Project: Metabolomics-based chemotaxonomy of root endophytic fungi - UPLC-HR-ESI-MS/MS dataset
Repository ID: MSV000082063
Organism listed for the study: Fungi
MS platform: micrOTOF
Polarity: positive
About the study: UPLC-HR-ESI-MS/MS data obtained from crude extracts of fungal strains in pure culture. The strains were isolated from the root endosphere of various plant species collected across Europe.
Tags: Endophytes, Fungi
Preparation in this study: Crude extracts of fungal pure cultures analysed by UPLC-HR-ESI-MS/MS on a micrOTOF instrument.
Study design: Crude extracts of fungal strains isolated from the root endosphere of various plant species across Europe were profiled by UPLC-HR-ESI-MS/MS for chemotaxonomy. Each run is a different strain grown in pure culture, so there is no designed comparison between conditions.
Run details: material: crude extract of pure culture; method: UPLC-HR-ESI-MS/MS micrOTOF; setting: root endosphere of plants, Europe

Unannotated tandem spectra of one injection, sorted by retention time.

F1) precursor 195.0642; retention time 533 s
135.0264 <9999> | 124.1406 <4877> | 124.9486 <1950>

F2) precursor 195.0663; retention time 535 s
108.0614 <9999> | 108.0548 <9203> | 108.0680 <5873> | 108.0482 <3650> | 108.0746 <2539> | 108.0812 <1587> | 96.8538 <1111>

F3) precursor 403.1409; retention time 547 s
221.0883 <9999> | 176.9992 <8915> | 185.1347 <6865> | 262.2218 <6503> | 119.0840 <6386> | 401.2653 <6264> | 142.9247 <6025> | 178.9735 <5781> | 343.1677 <5781> | 153.2017 <4819> | 151.0709 <4699> | 222.1000 <4577> | 239.1398 <2890> | 295.1279 <2651>

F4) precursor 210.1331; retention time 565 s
146.0548 <9999> | 206.9944 <5136> | 119.0771 <4055>

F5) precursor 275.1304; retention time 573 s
133.0631 <9999> | 189.0439 <7167> | 221.2678 <3774> | 159.1302 <2075> | 268.3145 <1510>

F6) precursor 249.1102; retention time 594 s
129.0353 <9999> | 107.0536 <8451> | 147.0774 <8334> | 114.0919 <7143> | 151.0709 <6069> | 162.0841 <4880> | 175.1788 <2856> | 130.8307 <1428>

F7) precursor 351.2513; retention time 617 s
240.0345 <9999> | 202.1527 <9730> | 161.0186 <8935> | 149.1334 <7333> | 221.9013 <7065> | 168.9722 <6533> | 275.0877 <5200> | 275.0667 <4533> | 301.1043 <2534> | 151.1099 <2134>

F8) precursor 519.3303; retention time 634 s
275.1404 <9999> | 319.2340 <7924> | 261.1122 <7441> | 370.2238 <7441> | 275.1509 <7319> | 110.0978 <6952> | 319.2227 <6952> | 275.1299 <6830> | 450.2174 <6708> | 370.2361 <6342> | 191.0226 <6220> | 166.0868 <5854> | 250.1058 <5854> | 412.1909 <5854> | 212.0877 <5732> | 261.1225 <5732> | 359.1506 <5610> | 110.1044 <5488>

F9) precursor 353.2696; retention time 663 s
159.0101 <9999> | 169.0383 <9574> | 258.0221 <9296> | 199.0045 <8730> | 190.9963 <8451> | 185.0051 <8168> | 241.0293 <8027> | 254.0384 <7607> | 207.0584 <7465> | 222.0432 <7465> | 125.8590 <7323> | 169.0135 <6899> | 141.9847 <6620> | 159.9967 <6620> | 326.1822 <6337> | 211.1822 <5493>

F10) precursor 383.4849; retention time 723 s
151.1568 <9999> | 185.0051 <9662> | 381.1675 <8651> | 199.1031 <8535> | 121.0815 <7861> | 267.0052 <6740> | 170.9843 <5955> | 205.2347 <5729> | 263.2204 <5279> | 365.1940 <4044> | 236.9742 <3820>

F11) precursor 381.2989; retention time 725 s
119.0771 <9999> | 96.0803 <9306> | 199.0045 <8471> | 123.0885 <7363> | 96.0865 <7221> | 96.0741 <5556> | 201.1516 <5278> | 96.0928 <3332>

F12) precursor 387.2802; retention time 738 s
385.2954 <9999> | 213.0229 <7050> | 151.0865 <6796> | 166.9720 <5000>

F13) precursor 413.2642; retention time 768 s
241.0195 <9999> | 214.1739 <7660> | 97.0852 <7011> | 158.9861 <6884> | 97.0790 <5585> | 410.1562 <4675> | 97.0915 <4545> | 411.4821 <3117> | 411.3790 <2597> | 97.0727 <2077> | 161.0105 <2077> | 97.0977 <1688>

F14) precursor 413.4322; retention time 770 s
239.0613 <9999> | 411.3404 <8813> | 197.0027 <8476> | 252.9766 <7455> | 241.1674 <7289> | 241.0491 <5253> | 411.4048 <4067> | 272.3347 <3388> | 241.7299 <2712> | 411.4821 <2033>

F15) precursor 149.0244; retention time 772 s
110.8321 <9999>

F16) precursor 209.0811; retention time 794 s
102.1176 <9999> | 128.1422 <5712> | 148.9938 <2208>

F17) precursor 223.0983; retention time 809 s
162.9910 <9999> | 182.0368 <9716> | 105.0718 <7743> | 121.0396 <6337> | 193.0557 <3098> | 155.9575 <1409>
